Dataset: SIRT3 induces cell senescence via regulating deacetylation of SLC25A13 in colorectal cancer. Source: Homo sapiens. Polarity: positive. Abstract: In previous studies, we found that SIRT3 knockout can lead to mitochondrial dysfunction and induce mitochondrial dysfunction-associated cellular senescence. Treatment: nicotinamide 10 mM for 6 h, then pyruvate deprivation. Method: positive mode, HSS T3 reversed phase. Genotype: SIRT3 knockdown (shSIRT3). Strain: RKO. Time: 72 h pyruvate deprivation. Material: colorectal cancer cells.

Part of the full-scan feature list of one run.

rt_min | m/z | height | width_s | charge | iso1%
2.82 | 311.038 | 1.6e6 | 4 | - | -
2.82 | 200.971 | 1.4e6 | 4 | - | -
2.82 | 181.009 | 1.3e6 | 5 | - | -
2.82 | 110.035 | 1.3e6 | 12 | - | -
2.82 | 223.987 | 6.9e5 | 5 | - | -
2.82 | 296.061 | 6.2e5 | 6 | - | -
2.82 | 215.015 | 5.8e5 | 4 | - | -
2.82 | 140.068 | 5.5e5 | 7 | - | -
2.82 | 160.024 | 3.9e5 | 7 | - | -
2.82 | 192.978 | 3.6e5 | 11 | - | -
2.82 | 125.986 | 2.6e5 | 32 | - | -
2.83 | 84.056 | 2.7e5 | 27 | - | -
2.85 | 234.096 | 3.2e6 | 27 | 1 | 11
2.85 | 124.039 | 1.8e6 | 6 | - | -
2.85 | 128.042 | 8.6e5 | 403 | - | -
2.85 | 146.961 | 5.3e5 | 41 | - | -
2.85 | 164.042 | 3.5e5 | 4 | - | -
2.85 | 210.060 | 3.5e5 | 6 | - | -
2.86 | 129.018 | 3.1e5 | 5 | - | -
2.87 | 118.086 | 3.6e6 | 4 | - | -
2.87 | 424.100 | 6.6e5 | 34 | - | -
2.87 | 915.165 | 3.9e5 | 11 | - | -
2.89 | 101.096 | 4.6e6 | 20 | - | -
2.89 | 103.075 | 1.3e6 | 79 | - | -
2.89 | 112.039 | 8.3e5 | 395 | - | -
2.89 | 194.117 | 8.2e5 | 71 | - | -
2.89 | 186.955 | 6.5e5 | 48 | - | -
2.89 | 90.526 | 4.8e5 | 9 | - | -
2.91 | 182.103 | 2.1e6 | 37 | - | -
2.91 | 127.111 | 8.2e5 | 386 | - | -
2.91 | 139.962 | 3.6e5 | 3 | - | -
2.91 | 287.220 | 3.2e5 | 7 | - | -
2.91 | 180.101 | 2.8e5 | 8 | - | -
2.92 | 118.086 | 3.3e6 | 4 | - | -
2.92 | 115.075 | 6.5e5 | 27 | - | -
2.92 | 158.153 | 6.2e5 | 15 | - | -
2.92 | 141.054 | 4.9e5 | 86 | - | -
2.92 | 94.065 | 3.8e5 | 12 | - | -
2.92 | 135.044 | 2.9e5 | 20 | - | -
2.93 | 124.039 | 1.8e6 | 14 | - | -
2.93 | 360.114 | 3.8e5 | 10 | - | -
2.93 | 394.087 | 3.0e5 | 13 | - | -
2.93 | 144.047 | 2.8e5 | 6 | - | -
2.95 | 102.055 | 3.8e6 | 5 | - | -
2.95 | 86.060 | 2.2e6 | 16 | - | -
2.95 | 102.970 | 9.7e5 | 70 | - | -
2.97 | 131.070 | 4.3e5 | 12 | - | -
2.97 | 143.958 | 3.5e5 | 44 | - | -
2.97 | 190.070 | 2.9e5 | 7 | - | -
2.98 | 162.058 | 7.4e5 | 22 | - | -
2.98 | 187.107 | 3.3e5 | 19 | - | -
2.99 | 253.972 | 1.1e6 | 26 | - | -
2.99 | 320.089 | 8.6e5 | 23 | - | -
2.99 | 90.526 | 5.5e5 | 4 | - | -
2.99 | 269.159 | 2.7e5 | 5 | - | -
2.99 | 420.116 | 2.6e5 | 10 | - | -
3.01 | 233.112 | 2.1e6 | 13 | - | -
3.01 | 94.040 | 9.2e5 | 13 | - | -
3.01 | 135.080 | 5.6e5 | 11 | - | -
3.02 | 101.096 | 4.8e6 | 20 | - | -
3.02 | 103.039 | 2.8e6 | 9 | - | -
3.02 | 296.068 | 2.6e6 | 20 | - | -
3.02 | 87.081 | 2.6e6 | 30 | - | -
3.02 | 137.096 | 2.4e6 | 6 | - | -
3.02 | 224.077 | 1.8e6 | 27 | - | -
3.02 | 139.052 | 1.2e6 | 15 | - | -
3.02 | 362.978 | 6.3e5 | 11 | - | -
3.02 | 151.111 | 3.3e5 | 19 | - | -
3.02 | 359.999 | 2.9e5 | 7 | - | -
3.02 | 274.971 | 2.8e5 | 11 | - | -
3.05 | 91.057 | 9.2e5 | 68 | - | -
3.05 | 371.999 | 5.6e5 | 11 | - | -
3.05 | 390.009 | 4.8e5 | 9 | - | -
3.05 | 136.038 | 3.5e5 | 13 | - | -
3.05 | 121.028 | 3.4e5 | 5 | - | -
3.05 | 798.038 | 3.0e5 | 8 | - | -
3.07 | 119.035 | 3.9e6 | 14 | - | -
3.07 | 266.087 | 3.7e6 | 8 | 1 | 11
3.07 | 274.080 | 1.6e6 | 11 | - | -
3.07 | 109.101 | 1.4e6 | 388 | - | -
3.07 | 236.969 | 7.4e5 | 9 | - | -
3.07 | 96.841 | 6.4e5 | 5 | - | -
3.07 | 281.967 | 5.4e5 | 13 | - | -
3.07 | 229.973 | 5.1e5 | 5 | - | -
3.08 | 110.035 | 3.0e6 | 16 | - | -
3.08 | 143.033 | 2.9e6 | 31 | - | -
3.08 | 88.076 | 2.2e6 | 54 | - | -
3.08 | 109.028 | 7.3e5 | 301 | - | -
3.08 | 124.075 | 5.1e5 | 171 | - | -
3.08 | 369.350 | 4.3e5 | 4 | - | -
3.10 | 116.070 | 2.7e6 | 176 | - | -
3.10 | 744.123 | 2.5e6 | 15 | 1 | 33
3.10 | 137.098 | 2.3e6 | 9 | - | -
3.10 | 137.054 | 1.6e6 | 13 | - | -
3.10 | 208.063 | 1.0e6 | 21 | - | -
3.10 | 162.075 | 8.6e5 | 23 | - | -
3.10 | 373.007 | 5.0e5 | 4 | - | -
3.10 | 541.045 | 4.7e5 | 13 | - | -
3.10 | 145.122 | 4.6e5 | 74 | - | -
3.10 | 136.839 | 4.4e5 | 8 | - | -
3.10 | 220.997 | 4.2e5 | 3 | - | -
3.11 | 172.060 | 9.4e5 | 11 | - | -
3.11 | 160.096 | 5.0e5 | 13 | - | -
3.13 | 102.055 | 3.4e6 | 8 | - | -
3.13 | 206.065 | 6.5e5 | 13 | - | -
3.13 | 104.034 | 3.0e5 | 22 | - | -
3.13 | 152.081 | 2.7e5 | 16 | - | -
3.14 | 126.066 | 1.7e6 | 8 | - | -
3.14 | 290.133 | 5.2e5 | 13 | - | -
3.14 | 137.064 | 3.1e5 | 5 | - | -
3.16 | 258.107 | 2.5e6 | 9 | 1 | 12
3.19 | 118.086 | 3.5e6 | 37 | - | -
3.19 | 102.055 | 3.2e6 | 14 | - | -
3.19 | 135.945 | 2.3e6 | 94 | - | -
3.19 | 153.955 | 1.4e6 | 99 | - | -
3.19 | 76.040 | 9.5e5 | 186 | - | -
3.19 | 280.083 | 5.8e5 | 20 | - | -
3.19 | 248.148 | 5.8e5 | 9 | - | -
3.19 | 120.980 | 4.4e5 | 41 | - | -
3.19 | 99.055 | 3.7e5 | 198 | - | -
3.23 | 138.054 | 1.7e6 | 28 | - | -
3.23 | 152.070 | 1.7e6 | 11 | - | -
3.23 | 171.148 | 1.3e6 | 13 | - | -
3.23 | 104.107 | 1.1e6 | 33 | - | -
3.23 | 223.987 | 5.1e5 | 9 | - | -
3.23 | 215.080 | 4.3e5 | 9 | - | -
3.23 | 134.059 | 3.9e5 | 11 | - | -
3.23 | 190.106 | 3.8e5 | 17 | - | -
3.25 | 141.090 | 4.6e5 | 85 | - | -
3.25 | 386.045 | 3.9e5 | 11 | - | -
3.25 | 89.940 | 3.5e5 | 20 | - | -
3.25 | 138.066 | 3.3e5 | 15 | - | -
3.25 | 219.133 | 3.2e5 | 7 | - | -
3.25 | 125.986 | 3.1e5 | 26 | - | -
3.26 | 156.076 | 1.3e6 | 9 | - | -
3.26 | 175.976 | 3.0e5 | 16 | - | -
3.26 | 652.049 | 2.6e5 | 30 | - | -
3.28 | 88.023 | 2.6e5 | 18 | - | -
3.29 | 101.060 | 1.7e6 | 77 | - | -
3.29 | 302.109 | 4.4e5 | 19 | - | -
3.29 | 260.195 | 2.7e5 | 7 | - | -
3.29 | 141.015 | 2.6e5 | 21 | - | -
3.31 | 101.023 | 3.6e6 | 6 | - | -
3.31 | 87.100 | 2.3e6 | 7 | - | -
3.31 | 95.049 | 1.0e6 | 19 | - | -
3.31 | 227.101 | 4.7e5 | 11 | - | -
3.31 | 97.040 | 4.3e5 | 27 | - | -
3.32 | 257.246 | 3.5e5 | 20 | - | -
3.33 | 136.075 | 1.9e6 | 4 | - | -
3.33 | 298.094 | 9.6e5 | 26 | - | -
3.33 | 115.075 | 6.6e5 | 159 | - | -
3.35 | 282.099 | 2.8e5 | 18 | - | -
3.35 | 971.141 | 2.6e5 | 14 | - | -
3.35 | 215.138 | 2.6e5 | 16 | - | -
3.36 | 308.080 | 9.6e5 | 55 | 2 | 29
3.36 | 140.070 | 7.0e5 | 4 | - | -
3.36 | 235.960 | 4.0e5 | 20 | - | -
3.36 | 230.065 | 3.4e5 | 9 | - | -
3.36 | 132.151 | 2.8e5 | 5 | - | -
3.38 | 366.094 | 2.3e6 | 8 | 1 | 17
3.38 | 157.122 | 3.7e5 | 29 | - | -
3.39 | 101.023 | 4.1e6 | 5 | - | -
3.39 | 552.158 | 3.8e5 | 7 | - | -
3.39 | 135.116 | 2.6e5 | 4 | - | -
3.39 | 84.083 | 2.6e5 | 4 | - | -
3.41 | 349.052 | 3.0e6 | 13 | 1 | 11
3.41 | 87.100 | 2.8e6 | 4 | - | -
3.41 | 87.081 | 2.4e6 | 6 | - | -
3.41 | 141.065 | 2.9e5 | 28 | - | -
3.41 | 503.924 | 2.7e5 | 34 | - | -
3.42 | 104.071 | 1.4e6 | 20 | - | -
3.42 | 108.044 | 1.3e6 | 32 | - | -
3.42 | 132.096 | 1.1e6 | 13 | - | -
3.42 | 171.137 | 2.7e5 | 24 | - | -
3.44 | 132.106 | 1.0e6 | 4 | - | -
3.45 | 123.044 | 3.4e6 | 7 | - | -
3.47 | 87.081 | 2.4e6 | 12 | - | -
3.48 | 138.049 | 4.4e6 | 4 | - | -
3.48 | 318.118 | 4.3e6 | 19 | 1 | 17
3.48 | 202.179 | 2.4e6 | 11 | 1 | 14
3.48 | 630.067 | 2.4e6 | 43 | - | -
3.48 | 140.070 | 7.3e5 | 8 | - | -
3.48 | 102.027 | 2.7e5 | 19 | - | -
3.50 | 123.044 | 3.5e6 | 3 | - | -
3.50 | 207.965 | 3.5e5 | 10 | - | -
3.50 | 218.958 | 3.3e5 | 12 | - | -
3.50 | 219.133 | 3.0e5 | 10 | - | -
3.50 | 381.113 | 3.0e5 | 7 | - | -
3.51 | 102.055 | 3.5e6 | 6 | - | -
3.51 | 87.044 | 2.4e6 | 176 | - | -
3.51 | 90.091 | 1.5e6 | 20 | - | -
3.51 | 662.002 | 6.7e5 | 46 | - | -
3.51 | 103.050 | 2.7e5 | 33 | - | -
3.53 | 609.089 | 3.3e6 | 55 | - | -
3.53 | 307.583 | 2.6e6 | 56 | - | -
3.53 | 405.007 | 8.2e5 | 47 | - | -
3.53 | 139.111 | 6.1e5 | 294 | - | -
3.53 | 646.035 | 2.6e5 | 20 | - | -
3.54 | 156.101 | 3.3e5 | 184 | - | -
3.54 | 416.012 | 2.8e5 | 10 | - | -
3.56 | 660.996 | 1.1e6 | 54 | - | -
3.56 | 185.091 | 3.7e5 | 14 | - | -
3.57 | 139.058 | 3.2e5 | 11 | - | -
3.58 | 123.044 | 3.6e6 | 4 | - | -
3.58 | 132.096 | 1.6e6 | 11 | - | -
3.58 | 470.141 | 9.6e5 | 17 | - | -
3.60 | 155.106 | 4.4e5 | 297 | - | -
3.60 | 132.091 | 3.6e5 | 11 | - | -
3.62 | 102.055 | 3.4e6 | 9 | - | -
3.62 | 126.055 | 2.2e6 | 75 | - | -
3.62 | 190.070 | 6.9e5 | 9 | - | -
3.62 | 195.122 | 5.8e5 | 36 | - | -
3.62 | 625.112 | 5.8e5 | 18 | - | -
3.62 | 321.164 | 4.7e5 | 7 | - | -
3.63 | 138.054 | 3.1e6 | 33 | - | -
3.63 | 186.075 | 3.0e6 | 73 | - | -
3.63 | 118.086 | 3.0e6 | 8 | - | -
3.63 | 159.064 | 3.6e5 | 5 | - | -
3.64 | 440.131 | 3.7e6 | 17 | 1 | 18
3.64 | 233.112 | 2.2e6 | 12 | 1 | 11
3.64 | 610.090 | 9.7e5 | 34 | - | -
3.64 | 206.047 | 4.7e5 | 23 | - | -
3.66 | 85.029 | 3.1e6 | 53 | - | -
3.66 | 394.145 | 3.4e5 | 9 | - | -
3.66 | 157.060 | 2.7e5 | 15 | - | -
3.67 | 123.044 | 3.9e6 | 5 | - | -
3.67 | 132.096 | 2.5e6 | 12 | - | -
3.67 | 167.069 | 6.6e5 | 11 | - | -
3.67 | 331.136 | 6.5e5 | 6 | - | -
3.67 | 114.031 | 4.7e5 | 13 | - | -
3.67 | 187.079 | 3.2e5 | 17 | - | -
3.67 | 139.086 | 2.8e5 | 14 | - | -
3.69 | 297.165 | 7.9e5 | 8 | - | -
3.69 | 423.171 | 6.5e5 | 6 | - | -
3.69 | 140.070 | 6.5e5 | 11 | - | -
3.69 | 151.061 | 3.1e5 | 7 | - | -
3.70 | 631.070 | 5.6e5 | 42 | - | -
3.70 | 250.037 | 3.5e5 | 8 | - | -
3.70 | 347.144 | 3.1e5 | 5 | - | -
3.72 | 123.044 | 4.4e6 | 4 | - | -
3.72 | 258.107 | 3.1e6 | 11 | 1 | 13
3.72 | 126.066 | 2.2e6 | 11 | - | -
3.72 | 188.053 | 6.8e5 | 7 | - | -
3.72 | 150.077 | 6.1e5 | 8 | - | -
3.73 | 113.096 | 4.9e5 | 17 | - | -
3.73 | 418.314 | 2.6e5 | 6 | - | -
3.75 | 376.169 | 8.9e5 | 16 | - | -
3.76 | 739.179 | 3.3e6 | 15 | 1 | 27
3.76 | 263.195 | 5.5e5 | 9 | - | -
3.76 | 614.158 | 3.7e5 | 38 | - | -
3.76 | 87.094 | 3.1e5 | 7 | - | -
3.78 | 132.107 | 2.2e6 | 7 | - | -
3.78 | 263.159 | 4.3e5 | 20 | - | -
3.79 | 87.100 | 3.6e6 | 4 | - | -
3.79 | 140.070 | 6.9e5 | 7 | - | -
3.79 | 345.112 | 3.7e5 | 26 | - | -
3.79 | 192.979 | 3.5e5 | 11 | - | -
3.79 | 377.173 | 3.0e5 | 8 | - | -
3.81 | 96.841 | 3.4e5 | 7 | - | -
3.81 | 227.199 | 2.8e5 | 14 | - | -
3.82 | 153.040 | 6.7e5 | 17 | - | -
3.82 | 394.088 | 5.9e5 | 15 | - | -
3.82 | 140.034 | 3.3e5 | 133 | - | -
3.82 | 113.031 | 3.0e5 | 23 | - | -
3.84 | 138.054 | 2.1e6 | 52 | - | -
3.84 | 111.080 | 4.8e5 | 296 | - | -
3.84 | 325.041 | 4.4e5 | 16 | - | -
3.84 | 155.081 | 3.5e5 | 22 | - | -
3.84 | 247.128 | 3.1e5 | 5 | - | -
3.84 | 284.265 | 3.0e5 | 52 | - | -
3.85 | 118.086 | 3.4e6 | 4 | - | -
3.85 | 104.071 | 1.4e6 | 263 | - | -
3.85 | 182.071 | 5.2e5 | 11 | - | -
3.86 | 102.055 | 3.6e6 | 46 | - | -
3.86 | 90.055 | 2.9e6 | 135 | - | -
3.86 | 118.050 | 7.2e5 | 173 | - | -
3.88 | 208.063 | 3.6e5 | 18 | - | -
3.89 | 789.158 | 1.9e6 | 14 | 1 | 32
3.89 | 118.065 | 3.3e5 | 11 | - | -
3.89 | 77.039 | 3.2e5 | 13 | - | -
3.89 | 103.054 | 2.8e5 | 12 | - | -
3.91 | 147.043 | 4.4e6 | 10 | 1 | 9
3.91 | 95.049 | 3.4e6 | 15 | 1 | 7
3.91 | 121.064 | 2.0e6 | 123 | 1 | 14
3.91 | 426.148 | 1.1e6 | 11 | 1 | 19
3.91 | 204.062 | 7.4e5 | 12 | - | -
3.91 | 363.153 | 6.8e5 | 7 | - | -
3.91 | 157.085 | 3.9e5 | 139 | - | -
3.92 | 91.054 | 4.4e6 | 14 | 1 | 9
3.92 | 117.054 | 1.0e6 | 269 | - | -
3.92 | 137.059 | 7.7e5 | 50 | - | -
3.92 | 183.077 | 4.1e5 | 11 | - | -
3.92 | 211.205 | 3.3e5 | 254 | - | -
3.94 | 291.117 | 3.2e5 | 8 | - | -
3.95 | 109.065 | 4.3e5 | 37 | - | -
3.95 | 154.046 | 4.2e5 | 14 | - | -
3.95 | 113.030 | 3.3e5 | 4 | - | -
3.97 | 132.065 | 3.5e6 | 17 | 1 | 6
3.98 | 99.044 | 2.3e6 | 122 | - | -
3.98 | 259.102 | 8.4e5 | 12 | - | -
4.00 | 176.091 | 3.9e5 | 18 | - | -
4.01 | 255.080 | 5.7e5 | 10 | - | -
4.03 | 344.109 | 2.5e6 | 42 | - | -
4.04 | 397.083 | 7.5e5 | 10 | - | -
4.04 | 248.148 | 3.6e5 | 12 | - | -
4.10 | 213.122 | 5.1e5 | 67 | - | -
4.11 | 424.100 | 2.0e6 | 11 | 1 | 17
4.13 | 124.039 | 1.9e6 | 62 | - | -
4.13 | 129.054 | 1.2e6 | 285 | - | -
4.13 | 140.070 | 8.1e5 | 5 | - | -
4.13 | 171.101 | 3.4e5 | 140 | - | -
4.13 | 148.096 | 2.7e5 | 39 | - | -
4.14 | 205.063 | 3.9e6 | 15 | 1 | 8
4.14 | 221.058 | 1.6e6 | 15 | - | -
4.14 | 108.044 | 1.3e6 | 267 | - | -
4.14 | 167.081 | 3.3e5 | 169 | - | -
4.16 | 243.040 | 6.2e5 | 13 | - | -
4.16 | 365.047 | 3.6e5 | 15 | - | -
4.16 | 290.133 | 3.0e5 | 20 | - | -
4.17 | 204.122 | 2.8e5 | 27 | - | -
4.19 | 84.078 | 3.1e5 | 30 | - | -
4.20 | 241.153 | 2.9e5 | 93 | - | -
4.23 | 127.075 | 4.2e5 | 292 | - | -
4.25 | 118.086 | 3.6e6 | 29 | - | -
4.25 | 126.055 | 2.1e6 | 265 | - | -
4.26 | 113.030 | 6.8e5 | 20 | - | -
4.26 | 174.112 | 3.2e5 | 29 | - | -
4.26 | 304.247 | 2.7e5 | 43 | - | -
4.31 | 96.008 | 1.8e6 | 20 | - | -
4.31 | 166.049 | 3.7e5 | 119 | - | -
4.31 | 202.106 | 3.1e5 | 70 | - | -
4.32 | 140.070 | 6.3e5 | 13 | - | -
4.32 | 332.074 | 6.2e5 | 19 | - | -
4.32 | 372.543 | 6.2e5 | 34 | - | -
4.32 | 131.070 | 4.3e5 | 44 | - | -
4.32 | 413.085 | 4.2e5 | 37 | - | -
4.32 | 84.056 | 3.0e5 | 47 | - | -
4.32 | 113.071 | 2.8e5 | 9 | - | -
4.34 | 278.571 | 9.9e5 | 8 | - | -
4.34 | 113.030 | 9.5e5 | 11 | - | -
4.34 | 113.059 | 9.0e5 | 193 | - | -
4.34 | 169.096 | 5.1e5 | 37 | - | -
4.34 | 271.225 | 4.3e5 | 297 | - | -
4.35 | 114.031 | 1.0e6 | 17 | - | -
4.35 | 153.090 | 3.3e5 | 145 | - | -
4.37 | 364.115 | 5.9e5 | 13 | - | -
4.37 | 225.130 | 5.3e5 | 114 | - | -
4.38 | 264.143 | 1.2e6 | 49 | - | -
4.40 | 124.039 | 1.8e6 | 4 | - | -
4.40 | 151.075 | 4.1e5 | 25 | - | -
4.43 | 424.100 | 1.6e6 | 12 | 1 | 23
4.43 | 114.031 | 1.3e6 | 6 | - | -
4.43 | 140.070 | 5.7e5 | 4 | - | -
4.43 | 269.062 | 5.0e5 | 13 | - | -
4.43 | 380.110 | 3.7e5 | 17 | - | -
4.43 | 334.007 | 3.4e5 | 22 | - | -
4.43 | 362.002 | 3.3e5 | 23 | - | -
4.43 | 156.138 | 3.3e5 | 18 | - | -
4.43 | 386.002 | 2.9e5 | 11 | - | -
4.43 | 103.050 | 2.7e5 | 75 | - | -
4.44 | 176.037 | 3.4e6 | 24 | - | -
4.44 | 87.081 | 2.9e6 | 51 | - | -
4.44 | 215.138 | 5.1e5 | 16 | - | -
4.44 | 315.997 | 2.8e5 | 13 | - | -
4.46 | 130.086 | 1.7e6 | 322 | - | -
4.46 | 281.079 | 1.1e6 | 9 | - | -
4.46 | 146.052 | 6.8e5 | 181 | - | -
4.47 | 96.008 | 3.7e6 | 10 | 1 | 5
4.47 | 103.039 | 3.0e6 | 172 | - | -
4.47 | 97.028 | 2.2e6 | 72 | - | -
4.47 | 124.039 | 1.9e6 | 5 | - | -
4.47 | 140.070 | 7.3e5 | 7 | - | -
4.47 | 83.049 | 7.1e5 | 387 | - | -
4.47 | 508.117 | 7.0e5 | 11 | 2 | 57
4.49 | 542.055 | 4.3e6 | 13 | 1 | 31
4.49 | 343.992 | 3.7e6 | 29 | - | -
4.49 | 511.126 | 3.3e6 | 15 | 1 | 21
4.49 | 85.029 | 3.1e6 | 256 | - | -
4.49 | 133.049 | 1.9e6 | 22 | - | -
4.49 | 95.024 | 1.0e6 | 19 | - | -
4.49 | 264.049 | 9.3e5 | 16 | - | -
4.49 | 288.201 | 6.1e5 | 9 | - | -
4.49 | 630.151 | 4.9e5 | 6 | - | -
4.49 | 787.129 | 3.2e5 | 11 | - | -
4.49 | 540.060 | 3.1e5 | 8 | - | -
4.49 | 341.997 | 2.9e5 | 27 | - | -
4.49 | 299.256 | 2.7e5 | 36 | - | -
4.50 | 283.031 | 1.8e6 | 15 | - | -
4.50 | 345.000 | 1.7e6 | 25 | 1 | 13
4.50 | 578.031 | 8.7e5 | 21 | 1 | 49
4.50 | 386.083 | 8.1e5 | 8 | 2 | 43
4.50 | 516.104 | 6.0e5 | 10 | - | -
4.50 | 246.073 | 5.3e5 | 14 | - | -
4.50 | 260.159 | 3.5e5 | 9 | - | -
4.50 | 545.063 | 3.2e5 | 15 | - | -
4.50 | 581.037 | 2.7e5 | 16 | - | -
4.50 | 744.078 | 2.6e5 | 19 | - | -
4.52 | 113.040 | 6.1e5 | 15 | - | -
4.52 | 329.027 | 5.5e5 | 32 | - | -
4.52 | 786.122 | 2.9e5 | 11 | - | -
